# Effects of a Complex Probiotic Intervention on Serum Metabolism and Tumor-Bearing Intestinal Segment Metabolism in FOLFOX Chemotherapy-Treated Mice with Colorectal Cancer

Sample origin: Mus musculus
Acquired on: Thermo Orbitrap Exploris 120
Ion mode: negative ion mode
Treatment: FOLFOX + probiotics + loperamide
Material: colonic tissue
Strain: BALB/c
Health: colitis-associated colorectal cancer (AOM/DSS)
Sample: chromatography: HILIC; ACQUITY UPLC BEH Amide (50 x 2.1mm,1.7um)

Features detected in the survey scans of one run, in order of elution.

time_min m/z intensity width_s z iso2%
2.57 285.093 2.8e5 3 - -
2.57 324.092 2.0e5 3 - -
2.57 179.066 1.6e5 3 - -
2.57 308.109 1.6e5 3 - -
2.57 409.143 1.5e5 3 - -
2.58 103.003 1.4e6 15 - -
2.58 338.087 3.7e5 3 - -
2.58 247.165 3.4e5 4 - -
2.58 387.176 3.3e5 2 - -
2.58 427.171 2.6e5 3 - -
2.58 102.056 2.6e5 4 - -
2.58 252.098 1.9e5 3 - -
2.58 356.097 1.6e5 3 - -
2.58 82.029 1.4e5 19 - -
2.60 284.266 4.4e5 53 - -
2.60 342.118 4.2e5 3 - -
2.60 158.045 3.2e5 22 - -
2.60 235.075 2.7e5 3 - -
2.60 366.201 2.1e5 3 - -
2.60 374.144 2.1e5 5 - -
2.60 146.045 1.9e5 6 - -
2.60 133.050 1.9e5 3 - -
2.61 351.176 1.4e6 3 1 -
2.61 155.020 1.4e6 4 1 -
2.61 119.034 1.3e6 6 1 -
2.61 327.191 7.4e5 3 - -
2.61 208.118 6.7e5 4 - -
2.61 244.082 6.6e5 5 1 -
2.61 99.008 5.9e5 40 - -
2.61 330.166 4.3e5 4 1 -
2.61 177.040 3.7e5 5 - -
2.61 304.104 3.5e5 3 - -
2.61 353.192 2.3e5 3 - -
2.61 313.168 2.2e5 3 - -
2.61 548.374 2.1e5 3 - -
2.61 296.226 2.0e5 3 - -
2.61 231.098 1.8e5 5 - -
2.61 189.066 1.6e5 5 - -
2.61 252.144 1.4e5 4 - -
2.61 269.087 1.4e5 3 - -
2.62 296.181 1.4e6 3 1 -
2.62 278.087 6.9e5 6 1 -
2.62 209.066 6.8e5 5 - -
2.62 225.108 6.3e5 5 - -
2.62 398.264 6.2e5 3 - -
2.62 308.134 5.9e5 3 - -
2.62 262.092 5.3e5 5 - -
2.62 190.035 4.2e5 6 - -
2.62 113.024 4.1e5 5 - -
2.62 227.139 3.8e5 5 - -
2.62 393.186 3.3e5 3 - -
2.62 226.074 2.9e5 4 - -
2.62 215.064 2.7e5 4 - -
2.62 340.160 2.7e5 3 - -
2.62 337.043 2.3e5 5 - -
2.62 159.029 2.2e5 5 - -
2.62 309.279 2.2e5 67 - -
2.62 321.129 2.1e5 3 - -
2.62 143.034 2.1e5 5 - -
2.62 322.113 2.1e5 8 - -
2.62 304.150 1.9e5 3 - -
2.62 268.121 1.8e5 3 - -
2.62 251.124 1.8e5 3 - -
2.62 198.089 1.6e5 5 - -
2.63 288.075 1.2e6 5 - -
2.63 154.036 1.0e6 13 1 -
2.63 283.163 6.1e5 3 - -
2.63 130.082 6.1e5 3 - -
2.63 323.117 5.1e5 3 - -
2.63 149.045 4.5e5 8 - -
2.63 299.136 3.7e5 3 - -
2.63 185.056 3.5e5 11 - -
2.63 343.171 3.1e5 3 - -
2.63 366.107 2.9e5 6 - -
2.63 468.169 2.7e5 3 - -
2.63 359.148 2.7e5 3 - -
2.63 260.077 2.6e5 6 - -
2.63 131.034 2.6e5 9 - -
2.63 102.019 2.6e5 38 - -
2.63 183.028 2.0e5 5 - -
2.63 96.020 1.7e5 7 - -
2.63 213.093 1.7e5 4 - -
2.64 272.098 1.4e6 5 - -
2.64 139.026 1.0e6 5 - -
2.64 367.104 9.9e5 6 1 -
2.64 116.035 7.7e5 4 - -
2.64 348.126 3.3e5 4 - -
2.64 138.042 3.1e5 5 - -
2.64 272.124 2.6e5 3 - -
2.64 365.088 2.6e5 7 - -
2.64 236.077 2.1e5 5 - -
2.64 176.056 2.0e5 4 - -
2.64 274.095 1.9e5 5 - -
2.64 264.034 1.8e5 6 - -
2.64 267.082 1.8e5 7 - -
2.64 395.255 1.7e5 5 - -
2.65 228.083 7.8e5 6 - -
2.65 229.144 5.2e5 5 1 -
2.65 305.017 4.8e5 4 - -
2.65 397.114 2.7e5 5 - -
2.65 370.077 2.7e5 5 - -
2.66 354.101 2.7e5 5 - -
2.66 142.050 2.3e5 4 - -
2.66 301.129 1.8e5 3 - -
2.67 283.077 8.8e5 7 1 -
2.67 267.009 2.5e5 9 - -
2.67 236.991 1.6e5 5 - -
2.67 156.052 1.5e5 7 - -
2.69 219.977 9.3e5 8 - -
2.69 299.005 5.9e5 9 - -
2.69 143.991 4.5e5 9 - -
2.69 203.999 3.4e5 7 - -
2.69 381.006 2.2e5 3 - -
2.69 222.951 2.1e5 7 - -
2.69 301.979 1.7e5 4 - -
2.69 220.995 1.5e5 14 - -
2.69 203.029 1.5e5 10 - -
2.69 396.981 1.5e5 5 - -
2.69 365.031 1.4e5 5 - -
2.70 299.072 6.1e5 5 - -
2.70 371.135 5.1e5 3 - -
2.70 130.051 5.0e5 4 - -
2.70 399.130 1.5e5 3 - -
2.71 272.061 1.3e6 5 - -
2.71 330.122 1.1e6 3 1 -
2.71 244.043 7.6e5 7 - -
2.71 217.047 4.0e5 4 - -
2.71 259.069 2.3e5 3 - -
2.71 661.274 2.0e5 3 - -
2.71 311.163 1.9e5 3 - -
2.72 369.119 1.4e6 4 1 -
2.72 236.004 1.3e6 7 1 -
2.72 233.020 1.1e6 4 - -
2.72 379.084 8.2e5 3 1 -
2.72 319.076 7.9e5 3 - -
2.72 246.020 7.0e5 4 - -
2.72 395.061 5.5e5 3 - -
2.72 226.996 5.3e5 7 - -
2.72 253.030 4.9e5 8 1 -
2.72 293.029 4.7e5 4 1 18
2.72 309.006 3.9e5 4 - -
2.72 477.063 3.9e5 3 - -
2.72 335.049 3.7e5 2 - -
2.72 368.123 3.5e5 4 - -
2.72 461.086 3.1e5 3 1 -
2.72 100.040 3.1e5 3 - -
2.72 248.994 2.5e5 3 - -
2.72 312.049 2.5e5 4 - -
2.72 340.070 2.4e5 3 - -
2.72 314.064 2.3e5 6 - -
2.72 470.036 2.1e5 4 - -
2.72 261.108 2.0e5 3 - -
2.72 116.928 1.8e5 9 - -
2.72 228.993 1.7e5 7 - -
2.72 375.031 1.7e5 4 - -
2.72 559.065 1.6e5 3 - -
2.72 212.067 1.6e5 8 - -
2.72 443.114 1.6e5 5 - -
2.72 188.035 1.6e5 3 - -
2.72 284.061 1.4e5 7 - -
2.72 493.038 1.4e5 3 - -
2.72 258.054 1.4e5 6 - -
2.73 161.045 6.9e5 6 - -
2.73 388.034 6.9e5 5 1 13
2.73 71.014 6.8e5 5 - -
2.73 113.024 6.5e5 5 - -
2.73 88.004 2.5e5 21 - -
2.73 308.054 2.4e5 7 - -
2.73 404.008 2.2e5 4 - -
2.73 391.008 2.1e5 4 - -
2.73 402.087 2.0e5 6 - -
2.73 343.099 1.8e5 5 - -
2.73 454.060 1.4e5 4 - -
2.73 82.954 1.4e5 7 - -
2.74 239.076 7.5e5 6 1 -
2.74 372.057 5.7e5 5 1 19
2.74 211.000 5.5e5 4 - -
2.74 258.145 4.7e5 3 - -
2.74 143.034 3.6e5 5 - -
2.74 357.107 2.4e5 4 - -
2.74 162.939 2.4e5 7 - -
2.74 365.130 2.1e5 3 - -
2.74 302.134 1.8e5 3 - -
2.74 448.043 1.7e5 5 1 -
2.75 309.111 7.9e5 4 1 -
2.75 283.028 5.8e5 9 1 12
2.75 187.108 5.4e5 3 - -
2.75 359.013 3.9e5 4 1 -
2.75 173.092 3.7e5 4 - -
2.75 174.992 2.3e5 9 - -
2.75 223.019 1.6e5 9 - -
2.75 343.036 1.6e5 7 - -
2.76 302.072 1.2e6 6 1 -
2.76 142.020 2.9e5 32 - -
2.76 235.973 2.2e5 15 - -
2.76 234.975 1.9e5 15 - -
2.76 374.991 1.8e5 3 - -
2.77 203.103 6.2e5 3 - -
2.77 137.035 4.0e5 3 - -
2.77 167.020 3.5e5 7 - -
